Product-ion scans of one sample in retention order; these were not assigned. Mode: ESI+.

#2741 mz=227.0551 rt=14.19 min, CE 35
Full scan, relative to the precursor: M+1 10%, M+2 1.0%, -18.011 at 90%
tall, above 25% of base peak: m/z 139.0339, 209.0000
medium, 5-25%: m/z 95.0800, 121.0502, 199.0119

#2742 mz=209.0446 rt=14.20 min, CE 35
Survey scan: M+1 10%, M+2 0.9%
tall, above 25% of base peak: m/z 121.0130
medium, 5-25%: m/z 181.0311, 190.9717
short, below 5%: m/z 93.0384

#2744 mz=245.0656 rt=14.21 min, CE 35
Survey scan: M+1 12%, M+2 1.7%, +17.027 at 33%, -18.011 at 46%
tall, above 25% of base peak: m/z 139.0139, 226.9005
medium, 5-25%: m/z 156.9567, 209.0295
short, below 5%: m/z 198.9722

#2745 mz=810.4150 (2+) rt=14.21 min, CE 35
tall, above 25% of base peak: m/z 680.0607, 736.3190, 737.0574, 1164.4192
medium, 5-25%: m/z 665.9260, 681.0042, 722.3299, 723.0653, 788.0167, 793.5371, 801.8624, 1065.3785, 1165.5270, 1221.4680

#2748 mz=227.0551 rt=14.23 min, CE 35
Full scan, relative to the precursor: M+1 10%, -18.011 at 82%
tall, above 25% of base peak: m/z 139.0046, 208.9937
medium, 5-25%: m/z 95.0367, 120.9857, 184.9565, 198.9937

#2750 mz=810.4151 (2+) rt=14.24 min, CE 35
tall, above 25% of base peak: m/z 680.0388, 736.5355
medium, 5-25%: m/z 665.8068, 666.5821, 680.9730, 722.5793, 737.5230, 788.1111, 793.6306, 801.8415, 1065.3711, 1164.3975, 1165.4778, 1221.4279

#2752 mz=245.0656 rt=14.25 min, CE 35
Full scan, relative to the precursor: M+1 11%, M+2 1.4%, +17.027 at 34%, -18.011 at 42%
tall, above 25% of base peak: m/z 139.0007, 226.8864
medium, 5-25%: m/z 156.9809, 209.0338

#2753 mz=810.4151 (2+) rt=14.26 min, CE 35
tall, above 25% of base peak: m/z 679.8479, 680.5638, 736.5602, 801.7925
medium, 5-25%: m/z 665.8443, 666.4664, 722.6154, 737.6489, 787.7127, 788.3405, 1065.4226, 1164.3943, 1165.4934, 1221.4410

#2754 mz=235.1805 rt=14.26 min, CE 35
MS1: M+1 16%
tall, above 25% of base peak: m/z 86.0803, 87.1075
medium, 5-25%: m/z 166.0480

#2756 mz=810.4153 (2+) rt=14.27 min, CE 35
tall, above 25% of base peak: m/z 680.0617, 736.6196
medium, 5-25%: m/z 666.1183, 681.0280, 722.3995, 737.5755, 788.0820, 793.1887, 801.7380, 1065.4337, 1164.4985, 1165.5206, 1221.5452, 1222.5521

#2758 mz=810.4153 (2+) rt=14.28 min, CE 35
tall, above 25% of base peak: m/z 679.8596, 680.5735, 736.5776, 801.8683
medium, 5-25%: m/z 665.8680, 666.5181, 722.6491, 737.5124, 788.1053, 793.0662, 1065.4513, 1164.3997, 1165.5071, 1221.5078

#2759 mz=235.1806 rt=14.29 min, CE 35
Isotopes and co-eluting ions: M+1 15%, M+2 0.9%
tall, above 25% of base peak: m/z 86.0537

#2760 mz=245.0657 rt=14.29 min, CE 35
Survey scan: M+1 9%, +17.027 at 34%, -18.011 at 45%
tall, above 25% of base peak: m/z 196.1258, 226.9250
medium, 5-25%: m/z 139.0397, 157.0535, 199.1735, 201.0991, 209.1184, 213.2707, 215.1878, 217.2240, 235.9121
short, below 5%: m/z 113.1555, 230.0454

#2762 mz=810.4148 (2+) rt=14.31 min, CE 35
tall, above 25% of base peak: m/z 679.8046, 680.4824, 736.5676
medium, 5-25%: m/z 666.5080, 722.6266, 737.5258, 787.8576, 788.6257, 793.5251, 801.7982, 1065.4565, 1164.3507, 1165.5215, 1221.4983

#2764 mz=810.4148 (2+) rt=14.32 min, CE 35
tall, above 25% of base peak: m/z 679.8369, 680.4788, 736.3049, 737.0200, 788.1331, 802.0419, 1164.4249
medium, 5-25%: m/z 666.1713, 722.6234, 737.9891, 793.4788, 1065.4633, 1165.4999, 1221.5255

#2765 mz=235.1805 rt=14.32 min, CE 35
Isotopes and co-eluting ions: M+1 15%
tall, above 25% of base peak: m/z 86.0383
medium, 5-25%: m/z 87.1087

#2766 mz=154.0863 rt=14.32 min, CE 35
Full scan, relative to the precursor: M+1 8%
tall, above 25% of base peak: m/z 136.0451
medium, 5-25%: m/z 108.0886

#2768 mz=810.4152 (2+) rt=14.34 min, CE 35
tall, above 25% of base peak: m/z 680.4928, 736.5989
medium, 5-25%: m/z 665.9814, 679.7822, 722.3083, 722.9711, 737.5847, 788.0612, 801.7870, 994.4148, 1065.3835, 1164.4128, 1165.4757, 1221.5391

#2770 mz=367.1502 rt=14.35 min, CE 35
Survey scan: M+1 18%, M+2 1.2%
tall, above 25% of base peak: m/z 188.0511, 205.0384
medium, 5-25%: m/z 229.1293, 230.1719, 247.1148, 331.0471, 349.0924, 350.0817
short, below 5%: m/z 206.1845, 271.1481, 332.0978

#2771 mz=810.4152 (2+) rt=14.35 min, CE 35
tall, above 25% of base peak: m/z 679.8220, 680.5042, 736.2885, 737.0455, 802.0231, 1164.3768
medium, 5-25%: m/z 665.7696, 666.5569, 722.6313, 738.0205, 788.0632, 1065.4863, 1165.4409, 1221.4863

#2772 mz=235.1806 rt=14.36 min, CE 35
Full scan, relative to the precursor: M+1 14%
tall, above 25% of base peak: m/z 86.0820, 87.0812
medium, 5-25%: m/z 166.1008

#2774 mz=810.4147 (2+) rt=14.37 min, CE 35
tall, above 25% of base peak: m/z 680.0592, 736.5866
medium, 5-25%: m/z 666.0894, 681.0543, 723.0356, 737.6226, 788.0961, 793.1927, 801.7112, 1065.4133, 1164.4821, 1165.5148, 1221.4503, 1222.5015

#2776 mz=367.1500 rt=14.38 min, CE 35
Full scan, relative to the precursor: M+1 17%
tall, above 25% of base peak: m/z 188.0457, 205.0231
medium, 5-25%: m/z 229.0748, 247.0757, 331.0327, 349.0692, 350.0819
short, below 5%: m/z 206.0712, 230.1565, 271.1033, 332.2126

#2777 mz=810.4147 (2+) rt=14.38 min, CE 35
tall, above 25% of base peak: m/z 680.0086, 736.4000, 737.0466, 802.0483, 1164.4520
medium, 5-25%: m/z 665.9473, 681.0630, 722.3947, 738.0153, 788.0819, 793.6102, 1065.3738, 1165.4874, 1221.4397

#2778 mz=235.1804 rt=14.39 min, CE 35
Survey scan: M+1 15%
tall, above 25% of base peak: m/z 86.0457, 87.0639
medium, 5-25%: m/z 166.0784

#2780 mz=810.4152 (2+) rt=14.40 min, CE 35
tall, above 25% of base peak: m/z 680.0535, 736.5302
medium, 5-25%: m/z 666.0406, 681.0418, 722.8932, 737.5637, 788.0389, 801.9512, 1065.4379, 1164.3854, 1165.4202, 1221.5210
short, below 5%: m/z 727.8461, 1066.4475

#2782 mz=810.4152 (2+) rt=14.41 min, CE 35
tall, above 25% of base peak: m/z 680.6157, 736.5731, 801.9644
medium, 5-25%: m/z 666.0711, 679.8006, 722.3566, 723.0891, 737.5541, 788.0838, 793.7173, 1065.3977, 1164.5166, 1165.5381, 1221.4951

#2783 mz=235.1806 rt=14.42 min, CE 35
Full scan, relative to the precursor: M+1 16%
tall, above 25% of base peak: m/z 86.0291
medium, 5-25%: m/z 87.0490

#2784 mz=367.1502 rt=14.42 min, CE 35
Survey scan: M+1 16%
tall, above 25% of base peak: m/z 188.0437, 205.1362, 247.0223
medium, 5-25%: m/z 229.0819, 331.1513, 349.0672, 350.1346
short, below 5%: m/z 271.1818, 313.1107

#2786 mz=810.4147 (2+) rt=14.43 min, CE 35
tall, above 25% of base peak: m/z 679.7897, 680.5114, 736.5821
medium, 5-25%: m/z 665.8807, 666.5087, 722.6196, 737.4998, 787.8120, 788.5665, 801.7578, 1065.4757, 1164.4326, 1165.4878, 1221.4839

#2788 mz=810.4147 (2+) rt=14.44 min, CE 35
tall, above 25% of base peak: m/z 679.8452, 736.5981
medium, 5-25%: m/z 666.1284, 680.4505, 681.0932, 722.6260, 737.6125, 788.1071, 801.7978, 802.5435, 1065.4905, 1164.4745, 1165.4661, 1221.5034

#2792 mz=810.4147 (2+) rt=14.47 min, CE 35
tall, above 25% of base peak: m/z 679.8482, 680.5780, 736.3633, 737.1020, 1164.4724
medium, 5-25%: m/z 666.1052, 722.6462, 787.8696, 788.4987, 793.6433, 801.7745, 1065.3760, 1165.4985, 1221.6233

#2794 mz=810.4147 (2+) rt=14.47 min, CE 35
tall, above 25% of base peak: m/z 679.8141, 680.5104, 736.5776, 737.5317, 801.7914
medium, 5-25%: m/z 666.0154, 722.6286, 788.0338, 788.9146, 802.6602, 1065.3774, 1164.4072, 1165.4492, 1221.4707

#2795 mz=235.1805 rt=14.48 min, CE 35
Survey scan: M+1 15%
tall, above 25% of base peak: m/z 86.0606

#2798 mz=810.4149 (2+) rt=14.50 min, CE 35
tall, above 25% of base peak: m/z 680.0408, 736.6998
medium, 5-25%: m/z 666.0604, 681.0242, 722.5972, 735.9901, 788.0117, 793.2542, 801.7712, 1065.3501, 1164.4323, 1165.4985, 1221.4731, 1222.5004

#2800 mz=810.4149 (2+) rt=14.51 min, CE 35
tall, above 25% of base peak: m/z 679.8245, 680.6116, 736.3815, 737.1490, 801.9091
medium, 5-25%: m/z 666.0768, 722.3773, 723.0778, 788.0692, 1065.4368, 1164.4291, 1165.5173, 1221.4790, 1222.4996

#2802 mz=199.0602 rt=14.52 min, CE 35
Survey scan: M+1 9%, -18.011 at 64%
tall, above 25% of base peak: m/z 158.0308, 181.0001
medium, 5-25%: m/z 74.0399, 153.0133

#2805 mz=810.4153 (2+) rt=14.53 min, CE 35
tall, above 25% of base peak: m/z 680.0077, 736.5740
medium, 5-25%: m/z 666.0667, 681.0894, 722.6078, 737.5245, 787.8127, 788.6204, 793.1893, 801.7350, 1065.4686, 1164.4583, 1165.4989, 1221.5410

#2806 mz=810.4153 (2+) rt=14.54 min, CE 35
tall, above 25% of base peak: m/z 679.8373, 680.4630, 736.3875, 737.0140, 801.7673, 1164.4414
medium, 5-25%: m/z 666.0475, 722.3616, 723.3652, 787.8093, 788.4968, 1065.3887, 1165.4338, 1221.5182

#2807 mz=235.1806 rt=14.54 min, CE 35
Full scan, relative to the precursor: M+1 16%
tall, above 25% of base peak: m/z 86.0462
medium, 5-25%: m/z 87.0805

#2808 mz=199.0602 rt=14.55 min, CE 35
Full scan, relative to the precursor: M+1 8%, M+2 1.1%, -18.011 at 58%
tall, above 25% of base peak: m/z 157.9522, 181.0141
medium, 5-25%: m/z 74.0319, 153.0286

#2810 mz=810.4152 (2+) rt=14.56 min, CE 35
tall, above 25% of base peak: m/z 679.7913, 680.4980, 736.5543
medium, 5-25%: m/z 665.8799, 666.5228, 722.3715, 723.1120, 737.5167, 787.8108, 788.4498, 801.8594, 1065.3950, 1164.4287, 1165.4526

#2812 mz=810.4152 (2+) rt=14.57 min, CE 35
tall, above 25% of base peak: m/z 680.0916, 736.5625, 801.8907
medium, 5-25%: m/z 666.0788, 681.2074, 722.6406, 737.5535, 788.0328, 789.0692, 793.2394, 1065.4661, 1164.4062, 1165.4221, 1221.4393

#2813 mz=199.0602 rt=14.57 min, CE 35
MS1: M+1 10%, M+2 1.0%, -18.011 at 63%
tall, above 25% of base peak: m/z 157.9371, 180.9779

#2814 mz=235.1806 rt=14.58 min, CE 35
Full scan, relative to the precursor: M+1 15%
tall, above 25% of base peak: m/z 86.0240, 87.0530
medium, 5-25%: m/z 166.0507

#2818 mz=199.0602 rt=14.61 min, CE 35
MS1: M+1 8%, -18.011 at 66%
tall, above 25% of base peak: m/z 158.0047, 180.9954

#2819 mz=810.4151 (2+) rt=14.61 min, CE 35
tall, above 25% of base peak: m/z 680.2519, 736.7737, 737.5547, 802.4599
medium, 5-25%: m/z 666.1838, 681.0619, 722.8054, 788.3401, 1065.3878, 1066.4761, 1164.5043, 1165.4449, 1166.4375, 1222.4672

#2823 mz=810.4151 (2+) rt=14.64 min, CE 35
tall, above 25% of base peak: m/z 679.7824, 680.5683, 736.3085, 737.0438, 801.7357
medium, 5-25%: m/z 665.8127, 722.3253, 788.0593, 793.2391, 802.4424, 1065.4542, 1164.4675, 1165.4677, 1221.5074

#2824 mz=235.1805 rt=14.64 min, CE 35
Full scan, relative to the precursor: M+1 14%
tall, above 25% of base peak: m/z 86.0354, 87.0892
medium, 5-25%: m/z 166.0997

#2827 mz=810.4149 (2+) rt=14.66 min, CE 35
tall, above 25% of base peak: m/z 679.7780, 680.4929, 736.5364
medium, 5-25%: m/z 665.7704, 666.5241, 722.5701, 737.5194, 787.7492, 788.6020, 801.6852, 1065.4598, 1164.4081, 1165.4971, 1221.4362

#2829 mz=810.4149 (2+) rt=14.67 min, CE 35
tall, above 25% of base peak: m/z 679.7670, 736.5693, 801.9488
medium, 5-25%: m/z 666.0488, 680.3826, 681.0203, 722.3093, 723.0938, 737.4229, 787.7953, 788.5865, 1065.3928, 1164.5088, 1165.4542

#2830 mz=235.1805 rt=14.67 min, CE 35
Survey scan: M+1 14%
tall, above 25% of base peak: m/z 86.0789, 87.0962
medium, 5-25%: m/z 166.1060

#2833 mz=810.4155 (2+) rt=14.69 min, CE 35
tall, above 25% of base peak: m/z 680.0353, 722.5734, 736.2724, 737.0421, 1164.4275
medium, 5-25%: m/z 665.8107, 666.6381, 681.0703, 787.8454, 788.4849, 801.7084, 1065.4609, 1165.4910, 1221.4656

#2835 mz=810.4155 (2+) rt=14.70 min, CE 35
tall, above 25% of base peak: m/z 679.7578, 680.5303, 736.3163, 736.9922, 788.0109, 802.0178, 1164.4365
medium, 5-25%: m/z 665.7698, 666.5214, 722.6601, 801.4043, 1065.4357, 1165.5261, 1221.5322

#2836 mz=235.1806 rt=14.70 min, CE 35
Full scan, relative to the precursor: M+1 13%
tall, above 25% of base peak: m/z 86.0430, 87.0684
medium, 5-25%: m/z 166.1260

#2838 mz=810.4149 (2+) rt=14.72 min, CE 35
tall, above 25% of base peak: m/z 680.0364, 736.3784, 737.1251, 1164.4724
medium, 5-25%: m/z 666.0824, 680.9941, 722.3738, 723.0361, 788.0370, 793.6085, 801.9886, 1065.3857, 1165.4812, 1221.4048

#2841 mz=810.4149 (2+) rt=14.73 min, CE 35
tall, above 25% of base peak: m/z 679.8939, 736.6041, 801.7634
medium, 5-25%: m/z 665.8652, 666.5424, 680.5395, 722.6505, 737.5970, 787.8411, 802.5474, 1065.3629, 1164.4475, 1165.4924, 1221.4812

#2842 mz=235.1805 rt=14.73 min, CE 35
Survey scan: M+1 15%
tall, above 25% of base peak: m/z 86.0375, 87.0793
medium, 5-25%: m/z 166.1288

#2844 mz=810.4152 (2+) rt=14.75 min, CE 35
tall, above 25% of base peak: m/z 679.8082, 736.5570
medium, 5-25%: m/z 666.0401, 680.6076, 722.3883, 723.0909, 737.5242, 788.0327, 793.1582, 801.8531, 1065.4250, 1164.4407, 1165.5088, 1221.5023

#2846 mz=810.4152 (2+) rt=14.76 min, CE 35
tall, above 25% of base peak: m/z 679.7646, 680.5060, 736.5786, 737.6196, 801.7679
medium, 5-25%: m/z 665.8790, 722.6387, 788.0530, 793.5619, 802.4539, 1065.3740, 1164.4548, 1165.4623, 1221.5272

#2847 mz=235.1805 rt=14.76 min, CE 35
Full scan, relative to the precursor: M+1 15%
tall, above 25% of base peak: m/z 86.0685

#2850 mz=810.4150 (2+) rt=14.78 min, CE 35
tall, above 25% of base peak: m/z 680.0445, 736.6030
medium, 5-25%: m/z 666.0696, 681.0961, 722.6365, 737.5605, 787.8099, 788.7007, 793.1465, 801.7484, 1065.3760, 1164.4181, 1165.4644, 1221.4594

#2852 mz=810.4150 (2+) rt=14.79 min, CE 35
tall, above 25% of base peak: m/z 680.0397, 736.5901, 801.9181
medium, 5-25%: m/z 666.0870, 681.0525, 722.6078, 737.4149, 738.0753, 788.0916, 793.6199, 1065.4423, 1164.4592, 1165.4500, 1221.4832

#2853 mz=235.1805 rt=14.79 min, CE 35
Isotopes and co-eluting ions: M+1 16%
tall, above 25% of base peak: m/z 86.0423
medium, 5-25%: m/z 87.0353

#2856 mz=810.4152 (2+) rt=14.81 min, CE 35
tall, above 25% of base peak: m/z 679.7845, 680.4175, 736.3004, 737.0920, 1164.4005
medium, 5-25%: m/z 665.8095, 666.5134, 722.6187, 787.8235, 788.4843, 801.7316, 1065.4778, 1165.4611, 1221.4639

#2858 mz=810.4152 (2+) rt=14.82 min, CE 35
tall, above 25% of base peak: m/z 680.0343, 736.3414, 737.0103, 801.9827, 1164.5198
medium, 5-25%: m/z 666.1292, 680.9890, 722.6169, 738.0224, 788.0720, 1065.4380, 1165.4512, 1221.5347, 1222.5334

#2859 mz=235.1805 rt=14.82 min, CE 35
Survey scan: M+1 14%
tall, above 25% of base peak: m/z 86.0627
medium, 5-25%: m/z 87.0669

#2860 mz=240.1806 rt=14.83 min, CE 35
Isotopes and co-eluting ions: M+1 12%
tall, above 25% of base peak: m/z 195.1013

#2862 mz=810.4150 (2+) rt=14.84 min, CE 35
tall, above 25% of base peak: m/z 680.0392, 736.5599
medium, 5-25%: m/z 666.1207, 681.0527, 722.5969, 737.5915, 787.7902, 788.5588, 793.0731, 801.7251, 1065.4780, 1164.4397, 1165.5535, 1221.4580

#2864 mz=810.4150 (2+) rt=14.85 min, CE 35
tall, above 25% of base peak: m/z 680.0316, 736.2944, 736.9247, 737.5339, 788.0846, 802.1509, 1164.5425
medium, 5-25%: m/z 665.9085, 680.9398, 723.1052, 801.5193, 1065.4624, 1165.4865, 1221.4961

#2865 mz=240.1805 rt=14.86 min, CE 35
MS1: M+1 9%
tall, above 25% of base peak: m/z 195.0880

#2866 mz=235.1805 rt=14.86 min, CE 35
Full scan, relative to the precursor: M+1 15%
tall, above 25% of base peak: m/z 86.0659, 87.0728
medium, 5-25%: m/z 166.1648

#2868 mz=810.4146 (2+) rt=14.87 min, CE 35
tall, above 25% of base peak: m/z 680.0507, 736.5510
medium, 5-25%: m/z 666.0860, 681.0726, 722.6139, 737.5184, 787.7922, 788.4757, 793.1742, 801.9280, 1065.3854, 1164.4655, 1165.4707, 1221.6078

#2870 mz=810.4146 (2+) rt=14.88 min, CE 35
tall, above 25% of base peak: m/z 679.8274, 680.4810, 736.3128, 737.0095, 788.1331, 801.8094, 1164.4603
medium, 5-25%: m/z 665.8697, 666.5740, 722.9573, 738.0214, 802.5686, 1065.4141, 1165.4834

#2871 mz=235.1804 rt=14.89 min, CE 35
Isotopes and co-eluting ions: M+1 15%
tall, above 25% of base peak: m/z 86.0482
medium, 5-25%: m/z 87.0337

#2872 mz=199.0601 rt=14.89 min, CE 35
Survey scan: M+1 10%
tall, above 25% of base peak: m/z 153.0197, 158.0997
medium, 5-25%: m/z 107.1260, 111.0475, 134.9908, 157.0600, 180.9680
short, below 5%: m/z 74.0866, 162.9296

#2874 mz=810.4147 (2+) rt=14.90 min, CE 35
tall, above 25% of base peak: m/z 680.0198, 736.3560, 737.1020, 788.0206, 801.8984, 1164.4546
medium, 5-25%: m/z 666.1687, 680.8710, 722.6111, 793.2478, 1065.4473, 1165.4709, 1221.4941, 1222.5280

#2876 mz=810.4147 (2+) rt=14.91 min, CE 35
tall, above 25% of base peak: m/z 680.0305, 736.5583, 801.7830
medium, 5-25%: m/z 666.0906, 681.1288, 722.6815, 737.5990, 787.8830, 788.6141, 793.4428, 1065.5343, 1164.3873, 1165.4873, 1221.4578

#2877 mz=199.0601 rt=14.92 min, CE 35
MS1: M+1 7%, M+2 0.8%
tall, above 25% of base peak: m/z 153.0524, 157.9718
medium, 5-25%: m/z 107.1029, 110.9825, 135.0509, 154.1137, 157.0048, 163.1051, 180.2254, 181.0249

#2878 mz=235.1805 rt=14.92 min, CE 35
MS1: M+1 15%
tall, above 25% of base peak: m/z 86.0591, 87.0591
medium, 5-25%: m/z 166.0624

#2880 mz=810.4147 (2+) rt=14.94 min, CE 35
tall, above 25% of base peak: m/z 680.0706, 736.3901, 737.0624, 1164.5043
medium, 5-25%: m/z 666.0435, 681.1242, 722.6469, 787.9904, 793.1381, 801.7488, 1065.4453, 1066.5077, 1165.5078, 1221.5322

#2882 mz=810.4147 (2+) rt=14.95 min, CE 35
tall, above 25% of base peak: m/z 680.0386, 736.5929, 801.7827
medium, 5-25%: m/z 666.0511, 681.0298, 722.6307, 737.5245, 787.8103, 788.4119, 793.7018, 1065.3971, 1164.4854, 1165.4470, 1221.5564

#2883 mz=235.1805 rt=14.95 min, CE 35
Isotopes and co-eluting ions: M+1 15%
tall, above 25% of base peak: m/z 86.0665
medium, 5-25%: m/z 87.1225

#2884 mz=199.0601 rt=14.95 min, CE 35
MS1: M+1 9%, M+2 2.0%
tall, above 25% of base peak: m/z 135.0983, 153.0634, 157.1068, 157.9972
medium, 5-25%: m/z 74.0530, 107.0598, 111.0600, 180.9908
short, below 5%: m/z 162.9970

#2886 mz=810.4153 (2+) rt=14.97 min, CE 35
tall, above 25% of base peak: m/z 680.0685, 736.3614, 737.0951, 1164.4255
medium, 5-25%: m/z 665.8128, 666.5254, 681.1329, 722.6064, 788.0810, 801.7627, 1065.3364, 1165.5073, 1221.5007, 1222.5632

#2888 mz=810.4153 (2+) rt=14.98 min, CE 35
tall, above 25% of base peak: m/z 679.7903, 680.6612, 736.5786, 801.7730
medium, 5-25%: m/z 666.5601, 722.6242, 737.6060, 788.1035, 793.0519, 802.5049, 1065.4387, 1164.5210, 1165.4980, 1221.5026

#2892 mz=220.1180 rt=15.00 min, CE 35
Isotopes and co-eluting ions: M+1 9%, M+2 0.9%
tall, above 25% of base peak: m/z 90.0428, 184.0711, 202.0624
medium, 5-25%: m/z 116.0297, 174.1494, 203.0830

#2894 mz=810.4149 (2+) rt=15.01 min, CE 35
tall, above 25% of base peak: m/z 680.0479, 736.3979, 737.0360, 788.0775, 801.9005, 1164.4412
medium, 5-25%: m/z 665.8917, 666.5119, 680.9528, 722.6133, 737.9951, 1065.4683, 1165.4376, 1221.5055

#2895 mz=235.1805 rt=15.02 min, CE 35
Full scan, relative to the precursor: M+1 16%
tall, above 25% of base peak: m/z 86.0847, 87.0650
medium, 5-25%: m/z 166.1603

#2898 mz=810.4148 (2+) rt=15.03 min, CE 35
tall, above 25% of base peak: m/z 679.7851, 680.5394, 736.5778
medium, 5-25%: m/z 666.0412, 722.6324, 737.5352, 787.7928, 788.6085, 793.2341, 801.7357, 1065.4299, 1164.4424, 1165.4778, 1221.4945

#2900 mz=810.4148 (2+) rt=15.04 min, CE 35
tall, above 25% of base peak: m/z 679.8506, 736.6694
medium, 5-25%: m/z 666.1308, 680.5634, 722.5563, 737.9825, 788.1264, 801.7830, 1065.4225, 1164.5099, 1165.5709, 1221.4380
short, below 5%: m/z 802.5965, 1222.4736

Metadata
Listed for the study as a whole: Jatropha curcas, blank sample
MS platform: LTQ-Orbitrap XL (Thermo Fisher Scientific)
Sample: organism: Jatropha curcas; tissue: fruit; dev stage: stage 4; isolate: KDRI2022_SE15_JC0004
Project: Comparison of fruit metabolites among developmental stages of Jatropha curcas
